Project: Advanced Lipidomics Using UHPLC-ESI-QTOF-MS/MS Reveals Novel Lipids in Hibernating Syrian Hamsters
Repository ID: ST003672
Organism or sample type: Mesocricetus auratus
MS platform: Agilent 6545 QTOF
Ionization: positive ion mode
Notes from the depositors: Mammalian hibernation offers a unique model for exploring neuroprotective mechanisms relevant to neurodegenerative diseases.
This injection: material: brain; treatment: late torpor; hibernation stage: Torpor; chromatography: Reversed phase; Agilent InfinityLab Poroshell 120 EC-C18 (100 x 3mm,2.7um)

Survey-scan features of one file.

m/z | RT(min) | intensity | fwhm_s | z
294.211 | 1.00 | 2.5e3 | 11 | -
445.327 | 1.00 | 2.3e3 | 30 | -
431.310 | 1.00 | 2.0e3 | 5 | -
536.298 | 1.00 | 1.9e3 | 12 | -
348.274 | 1.00 | 1.9e3 | 19 | -
483.306 | 1.00 | 1.9e3 | 15 | -
267.232 | 1.00 | 1.8e3 | 13 | -
202.180 | 1.00 | 1.6e3 | 7 | -
650.366 | 1.00 | 1.6e3 | 7 | -
373.304 | 1.00 | 1.6e3 | 12 | -
363.252 | 1.00 | 1.5e3 | 8 | -
533.394 | 1.00 | 1.4e3 | 8 | -
610.335 | 1.00 | 1.4e3 | 11 | -
421.271 | 1.00 | 1.4e3 | 9 | -
455.311 | 1.00 | 1.4e3 | 20 | -
332.279 | 1.00 | 1.4e3 | 9 | -
336.222 | 1.00 | 1.3e3 | 5 | -
415.318 | 1.00 | 1.3e3 | 8 | -
353.269 | 1.00 | 1.2e3 | 7 | -
144.928 | 1.00 | 1.2e3 | 55 | -
328.249 | 1.00 | 1.1e3 | 13 | -
397.272 | 1.00 | 9.9e2 | 10 | -
430.244 | 1.02 | 2.3e3 | 4 | -
519.377 | 1.02 | 1.0e3 | 12 | -
371.325 | 1.02 | 8.9e2 | 9 | -
342.265 | 1.02 | 8.4e2 | 14 | -
215.176 | 1.04 | 1.6e3 | 3 | -
435.305 | 1.04 | 8.0e2 | 10 | -
400.305 | 1.05 | 4.6e3 | 14 | -
269.211 | 1.05 | 3.0e3 | 6 | -
399.285 | 1.05 | 2.3e3 | 15 | -
366.300 | 1.05 | 2.2e3 | 6 | 1
291.194 | 1.05 | 1.9e3 | 14 | -
257.186 | 1.05 | 1.7e3 | 8 | -
327.263 | 1.05 | 1.7e3 | 7 | -
268.202 | 1.05 | 1.6e3 | 7 | -
307.167 | 1.05 | 1.3e3 | 6 | -
155.108 | 1.05 | 1.1e3 | 8 | -
376.270 | 1.05 | 9.2e2 | 6 | -
180.903 | 1.05 | 9.1e2 | 33 | -
123.117 | 1.05 | 8.6e2 | 33 | -
534.318 | 1.05 | 8.6e2 | 5 | -
281.138 | 1.07 | 5.2e3 | 5 | -
135.080 | 1.07 | 3.9e3 | 5 | -
507.366 | 1.07 | 3.8e3 | 6 | 1
460.270 | 1.07 | 3.7e3 | 3 | -
251.200 | 1.07 | 3.7e3 | 6 | -
453.167 | 1.07 | 3.2e3 | 5 | -
431.305 | 1.07 | 3.1e3 | 4 | -
397.200 | 1.07 | 2.8e3 | 6 | -
548.322 | 1.07 | 2.7e3 | 4 | -
523.362 | 1.07 | 2.5e3 | 13 | 1
560.325 | 1.07 | 2.4e3 | 5 | -
395.292 | 1.07 | 1.9e3 | 9 | -
544.363 | 1.07 | 1.9e3 | 4 | -
488.298 | 1.07 | 1.8e3 | 4 | -
511.281 | 1.07 | 1.5e3 | 4 | -
491.334 | 1.07 | 1.3e3 | 23 | -
502.316 | 1.07 | 1.2e3 | 5 | -
383.297 | 1.07 | 1.1e3 | 12 | -
503.268 | 1.07 | 1.1e3 | 12 | -
541.331 | 1.07 | 8.9e2 | 8 | -
312.191 | 1.07 | 8.9e2 | 28 | -
447.300 | 1.09 | 2.3e3 | 12 | 1
416.338 | 1.09 | 2.0e3 | 15 | -
471.304 | 1.09 | 1.2e3 | 23 | -
337.273 | 1.09 | 1.1e3 | 21 | -
107.086 | 1.09 | 1.1e3 | 11 | -
130.087 | 1.10 | 2.0e3 | 66 | -
389.300 | 1.10 | 1.8e3 | 18 | -
432.332 | 1.10 | 1.8e3 | 15 | -
431.262 | 1.10 | 1.1e3 | 7 | -
417.337 | 1.10 | 9.3e2 | 17 | -
636.385 | 1.10 | 8.9e2 | 11 | -
199.990 | 1.10 | 8.9e2 | 32 | -
141.114 | 1.10 | 8.2e2 | 10 | -
414.320 | 1.12 | 1.8e3 | 13 | -
368.301 | 1.12 | 1.4e3 | 5 | -
305.000 | 1.12 | 1.3e3 | 56 | -
324.227 | 1.12 | 9.6e2 | 25 | -
376.270 | 1.12 | 8.6e2 | 16 | -
449.264 | 1.12 | 8.5e2 | 5 | -
451.312 | 1.12 | 8.3e2 | 12 | -
146.117 | 1.12 | 8.1e2 | 63 | -
417.296 | 1.13 | 2.8e3 | 17 | 1
130.097 | 1.13 | 1.8e3 | 34 | -
599.390 | 1.13 | 1.3e3 | 5 | -
543.365 | 1.13 | 1.3e3 | 11 | -
504.363 | 1.13 | 1.1e3 | 13 | -
388.315 | 1.13 | 1.1e3 | 14 | -
666.397 | 1.13 | 9.7e2 | 24 | -
456.344 | 1.13 | 8.4e2 | 5 | -
523.315 | 1.13 | 8.0e2 | 11 | -
355.259 | 1.15 | 5.6e3 | 12 | 1
265.216 | 1.15 | 4.0e3 | 9 | 1
283.227 | 1.15 | 3.1e3 | 12 | -
339.260 | 1.15 | 2.6e3 | 14 | -
488.367 | 1.15 | 2.0e3 | 5 | -
736.475 | 1.15 | 8.7e2 | 8 | -
321.182 | 1.15 | 7.7e2 | 11 | -
382.295 | 1.17 | 4.4e3 | 12 | -
489.368 | 1.17 | 3.6e3 | 4 | 1
449.314 | 1.17 | 1.9e3 | 14 | -
330.264 | 1.17 | 1.7e3 | 12 | -
333.184 | 1.17 | 1.3e3 | 8 | -
278.219 | 1.17 | 8.7e2 | 10 | -
179.144 | 1.17 | 7.8e2 | 11 | -
449.311 | 1.18 | 1.8e3 | 13 | -
465.307 | 1.18 | 1.8e3 | 10 | 1
426.342 | 1.18 | 1.5e3 | 5 | -
253.216 | 1.18 | 1.1e3 | 40 | -
415.277 | 1.18 | 1.1e3 | 16 | -
487.284 | 1.18 | 9.3e2 | 5 | -
485.360 | 1.18 | 7.7e2 | 82 | -
282.216 | 1.18 | 7.6e2 | 7 | -
110.071 | 1.20 | 3.2e3 | 49 | -
534.280 | 1.20 | 1.9e3 | 10 | 1
458.347 | 1.20 | 1.3e3 | 12 | -
254.139 | 1.20 | 1.3e3 | 128 | -
473.322 | 1.20 | 1.0e3 | 9 | -
622.371 | 1.20 | 9.0e2 | 11 | -
359.295 | 1.20 | 8.8e2 | 17 | -
486.354 | 1.20 | 7.6e2 | 10 | -
277.216 | 1.22 | 4.8e3 | 10 | -
518.285 | 1.22 | 2.7e3 | 7 | 1
305.209 | 1.22 | 1.6e3 | 12 | -
516.269 | 1.22 | 1.6e3 | 8 | -
176.138 | 1.22 | 1.2e3 | 159 | -
433.282 | 1.22 | 1.1e3 | 20 | -
272.258 | 1.22 | 9.6e2 | 8 | -
540.269 | 1.22 | 8.5e2 | 10 | -
564.357 | 1.22 | 8.1e2 | 9 | -
237.222 | 1.22 | 7.8e2 | 12 | -
541.383 | 1.22 | 7.5e2 | 21 | -
496.303 | 1.23 | 4.8e3 | 7 | 1
343.296 | 1.23 | 4.4e3 | 5 | -
317.209 | 1.23 | 2.9e3 | 10 | -
505.364 | 1.23 | 1.9e3 | 9 | -
147.114 | 1.23 | 1.5e3 | 57 | -
329.269 | 1.23 | 1.4e3 | 8 | -
321.242 | 1.25 | 3.0e3 | 7 | 1
425.301 | 1.25 | 2.2e3 | 15 | -
342.299 | 1.27 | 2.1e3 | 6 | -
223.064 | 1.27 | 1.6e3 | 4 | -
263.200 | 1.27 | 9.6e2 | 24 | -
189.160 | 1.27 | 7.7e2 | 31 | -
353.209 | 1.28 | 2.5e3 | 12 | -
230.248 | 1.28 | 1.6e3 | 6 | -
484.378 | 1.28 | 1.1e3 | 8 | -
373.301 | 1.28 | 1.1e3 | 12 | -
345.270 | 1.28 | 7.8e2 | 17 | -
294.206 | 1.30 | 2.1e3 | 68 | -
327.254 | 1.30 | 1.9e3 | 12 | 1
399.318 | 1.30 | 1.7e3 | 32 | -
169.123 | 1.30 | 1.5e3 | 6 | -
524.333 | 1.30 | 1.4e3 | 16 | 1
505.376 | 1.30 | 1.1e3 | 13 | -
341.264 | 1.32 | 2.9e3 | 68 | -
156.077 | 1.33 | 3.5e3 | 48 | -
413.252 | 1.33 | 2.5e3 | 5 | -
428.384 | 1.33 | 1.6e3 | 9 | 1
400.352 | 1.35 | 4.1e3 | 5 | -
401.350 | 1.35 | 2.1e3 | 7 | -
324.290 | 1.35 | 2.0e3 | 7 | 1
208.133 | 1.35 | 1.0e3 | 11 | -
359.218 | 1.35 | 1.0e3 | 15 | -
155.107 | 1.35 | 9.4e2 | 15 | -
226.180 | 1.35 | 8.5e2 | 8 | -
281.246 | 1.37 | 2.8e3 | 14 | -
298.272 | 1.37 | 2.2e3 | 14 | -
444.378 | 1.37 | 1.6e3 | 17 | -
343.222 | 1.37 | 1.4e3 | 7 | -
341.207 | 1.37 | 1.3e3 | 6 | -
354.275 | 1.37 | 7.7e2 | 5 | -
397.307 | 1.38 | 1.6e3 | 9 | -
377.279 | 1.38 | 1.6e3 | 7 | -
473.369 | 1.38 | 1.1e3 | 5 | -
425.225 | 1.38 | 7.4e2 | 20 | -
424.318 | 1.38 | 7.4e2 | 7 | -
489.367 | 1.40 | 2.5e3 | 5 | 1
516.368 | 1.40 | 1.5e3 | 6 | -
414.319 | 1.40 | 1.2e3 | 12 | -
409.257 | 1.40 | 1.0e3 | 5 | -
566.381 | 1.40 | 9.9e2 | 15 | -
582.377 | 1.40 | 9.2e2 | 13 | -
362.290 | 1.42 | 6.1e3 | 7 | 1
403.316 | 1.42 | 4.3e3 | 20 | 1
367.246 | 1.42 | 3.7e3 | 16 | 1
427.316 | 1.42 | 3.4e3 | 15 | 1
383.219 | 1.42 | 2.3e3 | 9 | 1
523.372 | 1.42 | 1.2e3 | 23 | -
294.247 | 1.42 | 8.5e2 | 10 | -
493.362 | 1.42 | 7.5e2 | 15 | -
351.251 | 1.43 | 4.3e3 | 8 | 1
261.221 | 1.43 | 4.0e3 | 11 | 1
387.321 | 1.43 | 4.0e3 | 7 | -
540.330 | 1.43 | 2.7e3 | 10 | 1
293.248 | 1.43 | 2.4e3 | 7 | -
243.210 | 1.43 | 1.6e3 | 12 | -
687.335 | 1.43 | 1.3e3 | 4 | -
564.360 | 1.43 | 1.0e3 | 56 | -
143.126 | 1.43 | 7.9e2 | 208 | -
277.216 | 1.45 | 3.5e3 | 8 | 1
439.268 | 1.45 | 3.1e3 | 6 | 1
506.324 | 1.45 | 3.0e3 | 6 | 1
309.241 | 1.45 | 2.0e3 | 16 | 1
233.226 | 1.45 | 1.8e3 | 9 | -
349.236 | 1.45 | 1.7e3 | 8 | -
367.225 | 1.45 | 1.7e3 | 10 | -
455.242 | 1.45 | 1.2e3 | 4 | -
546.317 | 1.45 | 1.0e3 | 8 | -
135.117 | 1.45 | 8.9e2 | 22 | -
365.207 | 1.45 | 7.6e2 | 9 | -
259.205 | 1.45 | 7.5e2 | 18 | -
496.304 | 1.47 | 4.5e3 | 6 | -
169.123 | 1.47 | 1.5e3 | 3 | -
335.219 | 1.47 | 9.8e2 | 10 | -
252.123 | 1.47 | 9.5e2 | 146 | -
562.312 | 1.47 | 8.9e2 | 12 | -
426.368 | 1.47 | 7.5e2 | 20 | -
459.343 | 1.48 | 1.6e3 | 17 | -
670.392 | 1.48 | 1.3e3 | 4 | -
545.381 | 1.48 | 1.2e3 | 16 | -
258.181 | 1.48 | 9.4e2 | 165 | -
522.319 | 1.50 | 3.6e3 | 6 | 1
400.353 | 1.50 | 3.6e3 | 4 | -
401.350 | 1.50 | 2.1e3 | 5 | -
324.290 | 1.50 | 2.0e3 | 5 | -
178.123 | 1.50 | 1.7e3 | 128 | -
311.258 | 1.50 | 9.5e2 | 42 | -
345.237 | 1.50 | 7.9e2 | 30 | -
598.297 | 1.50 | 7.4e2 | 5 | -
382.282 | 1.52 | 8.7e2 | 15 | -
256.300 | 1.52 | 8.3e2 | 7 | -
596.320 | 1.52 | 7.9e2 | 4 | -
382.315 | 1.52 | 7.6e2 | 12 | -
433.331 | 1.53 | 2.8e3 | 5 | -
491.384 | 1.53 | 1.7e3 | 6 | 1
713.351 | 1.53 | 1.1e3 | 4 | -
447.309 | 1.53 | 9.2e2 | 20 | -
676.381 | 1.55 | 2.3e3 | 5 | -
455.348 | 1.55 | 1.3e3 | 38 | -
690.397 | 1.57 | 3.7e3 | 5 | 1
682.427 | 1.57 | 9.6e2 | 7 | -
137.097 | 1.57 | 7.6e2 | 9 | -
468.389 | 1.58 | 2.2e3 | 58 | 1
381.312 | 1.58 | 2.1e3 | 12 | -
525.281 | 1.58 | 1.7e3 | 5 | -
583.336 | 1.58 | 1.7e3 | 5 | -
405.286 | 1.58 | 1.2e3 | 5 | -
722.424 | 1.58 | 1.1e3 | 12 | -
538.410 | 1.58 | 1.0e3 | 5 | -
314.269 | 1.58 | 8.8e2 | 31 | -
323.258 | 1.60 | 2.4e3 | 13 | -
447.343 | 1.60 | 1.9e3 | 15 | 1
624.314 | 1.60 | 1.1e3 | 7 | -
400.294 | 1.60 | 1.1e3 | 20 | -
634.334 | 1.60 | 8.4e2 | 5 | -
650.366 | 1.62 | 4.3e3 | 5 | 1
664.381 | 1.62 | 2.7e3 | 5 | 1
316.285 | 1.62 | 1.5e3 | 6 | -
406.315 | 1.62 | 1.4e3 | 12 | 1
678.397 | 1.62 | 1.3e3 | 6 | -
245.226 | 1.62 | 1.1e3 | 14 | -
501.384 | 1.62 | 8.8e2 | 90 | -
738.414 | 1.62 | 8.4e2 | 12 | -
395.277 | 1.63 | 4.2e3 | 13 | 1
372.311 | 1.63 | 3.9e3 | 5 | -
539.298 | 1.63 | 3.3e3 | 5 | -
297.082 | 1.63 | 3.1e3 | 4 | -
223.064 | 1.63 | 2.6e3 | 4 | -
263.237 | 1.63 | 2.1e3 | 13 | -
411.269 | 1.63 | 1.8e3 | 14 | -
337.274 | 1.63 | 1.5e3 | 7 | -
706.356 | 1.63 | 1.3e3 | 6 | -
561.280 | 1.63 | 1.1e3 | 4 | -
724.404 | 1.63 | 9.8e2 | 8 | -
754.413 | 1.63 | 9.7e2 | 7 | -
142.948 | 1.63 | 8.9e2 | 77 | -
610.371 | 1.65 | 5.7e3 | 5 | -
692.412 | 1.65 | 1.6e3 | 7 | 1
708.407 | 1.65 | 1.6e3 | 9 | 1
393.261 | 1.65 | 1.5e3 | 18 | -
354.271 | 1.65 | 9.4e2 | 9 | -
694.392 | 1.65 | 8.9e2 | 9 | 1
692.376 | 1.65 | 8.9e2 | 6 | -
414.309 | 1.65 | 7.6e2 | 9 | -
670.392 | 1.67 | 4.6e3 | 5 | 1
357.302 | 1.67 | 3.4e3 | 8 | 1
386.325 | 1.67 | 3.3e3 | 6 | -
489.368 | 1.67 | 3.2e3 | 8 | 1
397.294 | 1.67 | 2.3e3 | 7 | -
608.319 | 1.67 | 1.8e3 | 4 | -
413.299 | 1.67 | 1.3e3 | 13 | -
696.433 | 1.67 | 1.2e3 | 10 | -
706.390 | 1.67 | 1.2e3 | 8 | -
442.362 | 1.67 | 1.0e3 | 5 | -
367.269 | 1.67 | 8.9e2 | 56 | -
726.419 | 1.67 | 8.3e2 | 8 | -
529.385 | 1.67 | 8.1e2 | 25 | -
415.352 | 1.67 | 7.9e2 | 17 | -
680.341 | 1.68 | 3.0e3 | 5 | 1
682.393 | 1.68 | 2.7e3 | 6 | 1
473.372 | 1.68 | 1.8e3 | 4 | -
668.378 | 1.68 | 1.6e3 | 5 | -
226.134 | 1.68 | 1.5e3 | 121 | -
384.330 | 1.68 | 1.3e3 | 5 | -
638.367 | 1.68 | 1.1e3 | 7 | -
712.436 | 1.68 | 8.5e2 | 6 | -
666.397 | 1.70 | 4.9e3 | 9 | 1
640.382 | 1.70 | 2.2e3 | 6 | 1
374.326 | 1.70 | 1.9e3 | 8 | -
626.367 | 1.70 | 1.7e3 | 6 | 1
654.398 | 1.70 | 1.3e3 | 9 | -
594.339 | 1.70 | 1.1e3 | 5 | -
281.247 | 1.72 | 3.9e3 | 11 | 1
680.412 | 1.72 | 2.5e3 | 10 | 1
371.327 | 1.72 | 2.4e3 | 6 | -
299.258 | 1.72 | 1.8e3 | 8 | -
274.274 | 1.72 | 1.6e3 | 4 | -
553.313 | 1.72 | 1.4e3 | 4 | -
716.412 | 1.72 | 7.8e2 | 6 | -
251.185 | 1.72 | 7.3e2 | 57 | -
373.296 | 1.73 | 2.8e3 | 6 | 1
521.394 | 1.73 | 2.6e3 | 5 | 1
164.930 | 1.73 | 2.5e3 | 91 | -
668.412 | 1.73 | 2.0e3 | 10 | -
321.239 | 1.73 | 2.0e3 | 9 | 1
426.332 | 1.73 | 1.9e3 | 6 | -
368.279 | 1.73 | 1.7e3 | 5 | -
230.248 | 1.73 | 1.5e3 | 8 | -
568.325 | 1.73 | 8.4e2 | 5 | -
445.296 | 1.73 | 8.2e2 | 21 | -
623.368 | 1.75 | 2.9e3 | 5 | -
412.306 | 1.75 | 2.7e3 | 7 | -
720.443 | 1.75 | 2.1e3 | 5 | 1
565.314 | 1.75 | 2.0e3 | 5 | 1
682.427 | 1.75 | 2.0e3 | 8 | 1
302.269 | 1.75 | 1.5e3 | 5 | -
408.331 | 1.75 | 9.9e2 | 7 | -
738.456 | 1.75 | 8.1e2 | 20 | -
694.428 | 1.77 | 3.8e3 | 5 | 1
628.345 | 1.77 | 2.2e3 | 5 | -
347.256 | 1.77 | 1.7e3 | 6 | -
582.339 | 1.77 | 1.4e3 | 5 | -
384.296 | 1.77 | 1.3e3 | 38 | -
381.307 | 1.77 | 1.3e3 | 8 | -
470.360 | 1.77 | 1.0e3 | 10 | -
664.417 | 1.77 | 9.7e2 | 5 | -
567.327 | 1.77 | 9.7e2 | 4 | -
178.107 | 1.77 | 8.5e2 | 12 | -
383.327 | 1.78 | 4.8e3 | 6 | -
638.402 | 1.78 | 4.5e3 | 5 | -
325.274 | 1.78 | 3.6e3 | 11 | 1
307.263 | 1.78 | 2.9e3 | 5 | 1
696.443 | 1.78 | 2.3e3 | 5 | -
328.285 | 1.78 | 2.2e3 | 5 | -
186.912 | 1.78 | 1.7e3 | 79 | -
710.425 | 1.78 | 1.7e3 | 9 | 1
642.361 | 1.78 | 1.5e3 | 4 | -
468.309 | 1.78 | 1.4e3 | 5 | -
552.293 | 1.78 | 1.2e3 | 5 | -
400.305 | 1.78 | 1.2e3 | 11 | -
471.289 | 1.78 | 1.1e3 | 5 | -
625.383 | 1.78 | 1.0e3 | 5 | -
285.229 | 1.80 | 4.3e3 | 211 | -
692.412 | 1.80 | 1.8e3 | 7 | 1
513.390 | 1.80 | 8.7e2 | 12 | -
291.232 | 1.80 | 8.5e2 | 30 | -
360.275 | 1.80 | 7.7e2 | 19 | -
618.337 | 1.82 | 3.6e3 | 4 | 1
654.408 | 1.82 | 2.3e3 | 5 | 1
722.459 | 1.82 | 2.2e3 | 6 | 1
771.393 | 1.82 | 1.6e3 | 4 | -
708.443 | 1.83 | 2.4e3 | 6 | 1
325.236 | 1.83 | 1.9e3 | 23 | -
383.289 | 1.83 | 1.4e3 | 17 | -
474.358 | 1.83 | 8.8e2 | 7 | -
632.353 | 1.85 | 6.0e3 | 5 | 1
668.424 | 1.85 | 5.6e3 | 4 | 1
509.395 | 1.85 | 4.7e3 | 5 | 1
450.357 | 1.85 | 2.1e3 | 5 | -
637.386 | 1.85 | 1.8e3 | 6 | -
654.335 | 1.85 | 1.5e3 | 4 | -
469.369 | 1.85 | 1.4e3 | 4 | -
451.344 | 1.85 | 1.1e3 | 5 | -
489.299 | 1.85 | 1.1e3 | 4 | -
339.254 | 1.85 | 8.3e2 | 28 | -
517.399 | 1.87 | 4.1e3 | 5 | 1
441.333 | 1.87 | 2.8e3 | 15 | -
454.347 | 1.87 | 2.4e3 | 101 | -
387.322 | 1.87 | 2.3e3 | 13 | -
327.263 | 1.87 | 1.1e3 | 10 | -
288.290 | 1.88 | 3.2e3 | 7 | 1
452.277 | 1.88 | 2.9e3 | 6 | -
682.356 | 1.88 | 2.3e3 | 12 | 1
413.337 | 1.88 | 2.2e3 | 7 | 1
507.379 | 1.88 | 1.7e3 | 12 | 1
386.302 | 1.88 | 1.5e3 | 7 | -
710.460 | 1.88 | 1.2e3 | 8 | -
